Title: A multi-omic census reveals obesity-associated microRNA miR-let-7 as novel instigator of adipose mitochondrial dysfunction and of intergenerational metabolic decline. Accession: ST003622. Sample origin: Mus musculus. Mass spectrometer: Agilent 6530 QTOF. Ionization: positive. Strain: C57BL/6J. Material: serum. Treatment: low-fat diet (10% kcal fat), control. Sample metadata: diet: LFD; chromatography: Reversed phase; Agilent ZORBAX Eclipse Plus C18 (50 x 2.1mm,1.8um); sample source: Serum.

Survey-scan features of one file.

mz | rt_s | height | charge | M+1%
838.839 | 556 | 8.1e2 | - | -
276.171 | 556 | 7.7e2 | - | -
456.315 | 556 | 7.2e2 | - | -
501.168 | 556 | 1.4e3 | - | -
565.324 | 556 | 6.7e2 | - | -
122.092 | 556 | 1.3e3 | - | -
634.878 | 556 | 1.2e3 | - | -
391.289 | 556 | 9.0e2 | - | -
368.429 | 556 | 7.4e2 | - | -
145.078 | 557 | 1.9e3 | - | -
342.372 | 557 | 1.5e3 | 1 | 30
422.330 | 557 | 1.1e3 | - | -
294.943 | 557 | 8.9e2 | - | -
997.700 | 557 | 1.0e3 | - | -
217.106 | 557 | 1.4e3 | - | -
227.125 | 558 | 1.9e3 | - | -
566.893 | 558 | 1.1e3 | - | -
722.504 | 558 | 7.6e2 | 1 | 57
861.612 | 558 | 7.5e2 | - | -
178.126 | 558 | 8.4e2 | - | -
122.094 | 559 | 1.4e3 | - | -
145.114 | 559 | 1.1e3 | - | -
352.339 | 559 | 9.4e2 | - | -
150.027 | 559 | 6.8e2 | - | -
417.298 | 559 | 1.4e3 | - | -
566.886 | 559 | 1.1e3 | - | -
957.679 | 559 | 6.7e2 | 1 | 60
943.991 | 559 | 2.3e3 | - | -
509.281 | 559 | 7.4e2 | - | -
443.305 | 560 | 1.2e3 | - | -
514.879 | 560 | 6.9e2 | - | -
158.156 | 560 | 8.9e2 | - | -
446.892 | 560 | 7.7e2 | - | -
941.698 | 560 | 7.6e2 | - | -
766.537 | 560 | 6.9e2 | 1 | 61
770.855 | 560 | 6.6e2 | - | -
114.067 | 561 | 1.2e3 | - | -
64.082 | 561 | 9.3e2 | - | -
1014.673 | 561 | 7.8e2 | - | -
150.026 | 561 | 7.0e2 | - | -
663.454 | 561 | 1.4e3 | - | -
722.498 | 561 | 6.7e2 | - | -
459.277 | 561 | 1.0e3 | - | -
257.303 | 561 | 7.9e2 | - | -
435.335 | 561 | 7.0e2 | - | -
456.314 | 562 | 8.8e2 | - | -
273.166 | 562 | 7.7e2 | - | -
90.936 | 562 | 7.2e2 | - | -
455.312 | 562 | 1.6e3 | - | -
147.078 | 562 | 9.2e2 | - | -
261.135 | 562 | 8.6e2 | - | -
195.123 | 562 | 7.3e2 | - | -
106.953 | 562 | 7.1e2 | - | -
145.079 | 563 | 1.9e3 | - | -
352.336 | 563 | 9.1e2 | - | -
276.166 | 563 | 8.2e2 | - | -
582.863 | 563 | 6.6e2 | - | -
663.457 | 563 | 1.0e3 | - | -
124.089 | 563 | 8.2e2 | - | -
65.019 | 564 | 7.7e2 | - | -
434.335 | 564 | 2.7e3 | - | -
1013.672 | 564 | 9.9e2 | - | -
242.927 | 565 | 1.5e3 | - | -
501.163 | 565 | 1.4e3 | - | -
999.692 | 565 | 8.9e2 | - | -
471.280 | 565 | 7.6e2 | - | -
256.298 | 565 | 2.3e3 | - | -
121.169 | 565 | 9.2e2 | - | -
458.278 | 565 | 2.3e3 | 1 | 42
766.530 | 565 | 7.4e2 | - | -
422.324 | 566 | 1.5e3 | - | -
145.111 | 566 | 1.0e3 | - | -
915.416 | 566 | 1.0e3 | 1 | 60
997.702 | 566 | 1.0e3 | - | -
227.127 | 566 | 1.5e3 | - | -
455.309 | 566 | 1.5e3 | - | -
122.093 | 566 | 1.2e3 | - | -
273.168 | 566 | 7.4e2 | - | -
443.304 | 567 | 1.5e3 | 1 | 21
178.123 | 567 | 1.5e3 | - | -
459.277 | 567 | 1.1e3 | 1 | 40
145.079 | 568 | 1.8e3 | - | -
271.152 | 568 | 6.8e2 | - | -
228.269 | 568 | 1.5e3 | - | -
374.883 | 568 | 8.2e2 | - | -
480.236 | 568 | 7.9e2 | - | -
147.078 | 569 | 1.0e3 | - | -
293.177 | 569 | 1.9e3 | - | -
346.132 | 569 | 9.4e2 | - | -
84.945 | 569 | 7.9e2 | - | -
158.962 | 569 | 7.5e2 | - | -
64.081 | 569 | 7.5e2 | - | -
65.020 | 569 | 7.1e2 | - | -
521.244 | 569 | 1.2e3 | - | -
485.195 | 569 | 1.1e3 | - | -
261.134 | 569 | 9.4e2 | - | -
422.329 | 569 | 6.9e2 | - | -
279.151 | 570 | 2.2e3 | - | -
147.951 | 570 | 1.7e3 | - | -
420.536 | 570 | 7.9e2 | - | -
121.170 | 570 | 8.9e2 | - | -
102.962 | 570 | 8.5e2 | - | -
293.174 | 570 | 1.6e3 | - | -
195.124 | 570 | 7.3e2 | - | -
217.105 | 571 | 1.5e3 | - | -
280.149 | 571 | 1.5e3 | - | -
256.297 | 571 | 1.0e3 | - | -
211.945 | 571 | 8.4e2 | - | -
93.504 | 571 | 6.8e2 | - | -
141.992 | 571 | 9.5e2 | - | -
127.971 | 571 | 8.3e2 | - | -
100.959 | 571 | 2.9e3 | - | -
147.074 | 571 | 1.1e3 | - | -
187.127 | 571 | 9.5e2 | - | -
124.087 | 571 | 8.7e2 | - | -
523.237 | 571 | 7.5e2 | - | -
352.342 | 571 | 7.2e2 | - | -
142.991 | 572 | 3.9e3 | - | -
143.029 | 572 | 2.8e3 | - | -
85.941 | 572 | 1.9e3 | - | -
92.006 | 572 | 1.8e3 | - | -
187.091 | 572 | 1.5e3 | - | -
190.979 | 572 | 1.4e3 | - | -
100.184 | 572 | 1.0e3 | - | -
114.955 | 572 | 8.9e2 | - | -
318.849 | 572 | 7.3e2 | - | -
91.009 | 572 | 3.3e3 | - | -
70.991 | 572 | 2.0e3 | - | -
92.504 | 572 | 1.8e3 | - | -
182.966 | 572 | 1.7e3 | - | -
139.987 | 572 | 1.3e3 | - | -
126.962 | 572 | 1.2e3 | - | -
86.947 | 572 | 8.9e2 | - | -
138.980 | 572 | 8.8e2 | - | -
111.021 | 572 | 3.6e3 | - | -
124.964 | 572 | 3.2e3 | - | -
70.992 | 572 | 1.8e3 | - | -
87.937 | 572 | 8.0e2 | - | -
112.017 | 573 | 1.9e3 | - | -
259.934 | 573 | 8.5e2 | - | -
169.045 | 573 | 7.3e2 | - | -
397.235 | 573 | 7.0e2 | - | -
145.111 | 573 | 9.1e2 | - | -
106.048 | 573 | 6.9e2 | - | -
291.890 | 573 | 4.1e3 | - | -
293.885 | 573 | 2.9e3 | 1 | 24
485.189 | 573 | 7.1e2 | - | -
152.034 | 573 | 7.0e2 | - | -
195.122 | 573 | 6.8e2 | - | -
250.863 | 574 | 1.4e3 | - | -
252.860 | 574 | 1.0e3 | - | -
279.653 | 574 | 8.3e2 | - | -
875.583 | 574 | 6.8e2 | - | -
223.989 | 574 | 2.9e3 | - | -
293.887 | 574 | 2.4e3 | - | -
275.913 | 574 | 1.5e3 | - | -
332.913 | 574 | 1.2e3 | - | -
334.912 | 574 | 1.0e3 | - | -
232.891 | 574 | 1.8e3 | - | -
257.940 | 574 | 1.2e3 | - | -
332.917 | 574 | 1.1e3 | - | -
173.078 | 574 | 9.7e2 | - | -
128.018 | 574 | 8.7e2 | - | -
64.082 | 574 | 7.6e2 | - | -
234.887 | 574 | 7.6e2 | - | -
270.165 | 574 | 7.5e2 | - | -
151.035 | 575 | 2.9e3 | - | -
110.010 | 575 | 2.6e3 | - | -
503.266 | 575 | 1.2e3 | - | -
127.974 | 575 | 8.2e2 | - | -
274.911 | 575 | 7.7e2 | - | -
152.037 | 575 | 7.3e2 | - | -
126.986 | 575 | 7.5e2 | - | -
273.918 | 575 | 3.2e3 | - | -
60.045 | 575 | 2.0e3 | - | -
249.650 | 575 | 8.3e2 | - | -
352.340 | 575 | 6.9e2 | - | -
153.036 | 575 | 6.9e2 | - | -
943.993 | 576 | 1.5e3 | - | -
214.920 | 576 | 1.2e3 | - | -
224.992 | 576 | 7.7e2 | - | -
147.070 | 576 | 7.4e2 | - | -
152.948 | 576 | 8.8e2 | - | -
257.938 | 576 | 8.4e2 | - | -
255.943 | 577 | 1.7e3 | - | -
239.970 | 577 | 7.2e2 | - | -
138.976 | 577 | 7.2e2 | - | -
419.848 | 577 | 6.9e2 | - | -
270.917 | 577 | 6.7e2 | - | -
140.962 | 577 | 2.8e3 | - | -
289.890 | 577 | 2.4e3 | 1 | 27
181.989 | 577 | 1.6e3 | - | -
270.922 | 577 | 6.8e2 | - | -
195.124 | 577 | 6.6e2 | - | -
114.068 | 577 | 1.3e3 | - | -
458.278 | 577 | 1.0e3 | - | -
96.967 | 577 | 7.7e2 | - | -
230.891 | 578 | 2.8e3 | - | -
89.009 | 578 | 1.2e3 | - | -
126.978 | 578 | 9.8e2 | - | -
139.967 | 578 | 2.4e3 | - | -
248.862 | 578 | 9.8e2 | - | -
151.953 | 579 | 1.0e3 | - | -
289.893 | 579 | 1.6e3 | - | -
153.955 | 579 | 1.0e3 | - | -
417.843 | 579 | 7.4e2 | - | -
98.967 | 580 | 1.5e3 | - | -
288.898 | 580 | 1.4e3 | - | -
133.972 | 580 | 1.2e3 | - | -
147.986 | 580 | 6.7e2 | - | -
376.820 | 580 | 6.6e2 | - | -
180.990 | 580 | 2.3e3 | - | -
100.932 | 580 | 1.2e3 | - | -
295.884 | 580 | 8.9e2 | - | -
186.977 | 581 | 2.5e3 | - | -
200.995 | 581 | 1.6e3 | - | -
258.887 | 581 | 1.2e3 | - | -
286.892 | 581 | 1.1e3 | - | -
297.883 | 581 | 7.4e2 | - | -
417.846 | 582 | 7.4e2 | - | -
110.016 | 582 | 1.9e3 | - | -
139.964 | 582 | 3.8e3 | - | -
285.896 | 582 | 1.8e3 | - | -
246.863 | 583 | 4.1e3 | - | -
149.952 | 583 | 1.5e3 | - | -
56.943 | 583 | 1.5e3 | - | -
328.916 | 583 | 1.9e3 | - | -
304.895 | 583 | 1.2e3 | - | -
318.793 | 583 | 8.9e2 | - | -
68.994 | 583 | 2.9e3 | - | -
288.895 | 583 | 1.8e3 | - | -
420.321 | 583 | 1.0e3 | - | -
363.790 | 583 | 7.5e2 | - | -
442.300 | 583 | 6.7e2 | - | -
109.946 | 584 | 2.3e3 | - | -
87.509 | 584 | 8.6e2 | - | -
159.968 | 584 | 1.8e3 | - | -
199.981 | 585 | 2.5e3 | - | -
127.457 | 585 | 1.0e3 | - | -
113.963 | 585 | 1.9e3 | - | -
258.888 | 585 | 1.5e3 | - | -
156.969 | 585 | 9.2e2 | - | -
320.885 | 585 | 8.2e2 | - | -
112.958 | 586 | 9.4e2 | - | -
129.935 | 586 | 6.8e2 | - | -
277.861 | 586 | 2.7e3 | - | -
318.887 | 586 | 1.6e3 | - | -
90.904 | 586 | 1.6e3 | - | -
279.859 | 586 | 1.0e3 | - | -
310.854 | 586 | 9.8e2 | - | -
118.909 | 586 | 7.5e2 | - | -
170.961 | 586 | 1.2e3 | - | -
59.062 | 586 | 8.7e2 | - | -
176.964 | 586 | 7.0e2 | - | -
196.997 | 586 | 6.8e2 | - | -
200.993 | 587 | 1.1e3 | - | -
127.459 | 587 | 7.7e2 | - | -
181.987 | 587 | 6.8e2 | - | -
201.980 | 588 | 1.0e3 | - | -
201.977 | 588 | 1.0e3 | - | -
924.013 | 588 | 7.7e2 | - | -
241.884 | 588 | 2.2e3 | - | -
299.910 | 588 | 1.0e3 | - | -
178.990 | 588 | 7.6e2 | - | -
183.094 | 589 | 1.4e3 | - | -
60.047 | 589 | 1.0e3 | - | -
150.988 | 589 | 8.4e2 | - | -
286.896 | 589 | 8.1e2 | - | -
186.972 | 589 | 1.8e3 | - | -
142.055 | 590 | 2.3e3 | - | -
110.013 | 590 | 1.3e3 | - | -
250.975 | 590 | 9.0e2 | - | -
289.892 | 590 | 7.1e2 | - | -
943.998 | 591 | 1.0e3 | - | -
288.895 | 591 | 9.3e2 | - | -
363.793 | 591 | 7.1e2 | - | -
91.008 | 591 | 8.9e2 | - | -
121.140 | 591 | 2.1e3 | - | -
100.932 | 591 | 1.0e3 | - | -
230.889 | 592 | 8.8e2 | - | -
151.034 | 592 | 7.8e2 | - | -
124.964 | 592 | 7.2e2 | - | -
67.935 | 592 | 7.8e2 | - | -
108.962 | 592 | 2.3e3 | - | -
328.912 | 593 | 8.2e2 | - | -
285.892 | 594 | 9.6e2 | - | -
943.989 | 594 | 9.8e2 | - | -
288.897 | 594 | 6.9e2 | - | -
140.962 | 595 | 9.1e2 | - | -
924.009 | 595 | 7.9e2 | - | -
179.991 | 595 | 7.8e2 | - | -
145.977 | 595 | 7.2e2 | - | -
109.950 | 596 | 9.6e2 | - | -
246.862 | 596 | 1.6e3 | - | -
110.011 | 597 | 1.6e3 | - | -
121.140 | 597 | 2.2e3 | - | -
246.865 | 598 | 1.0e3 | - | -
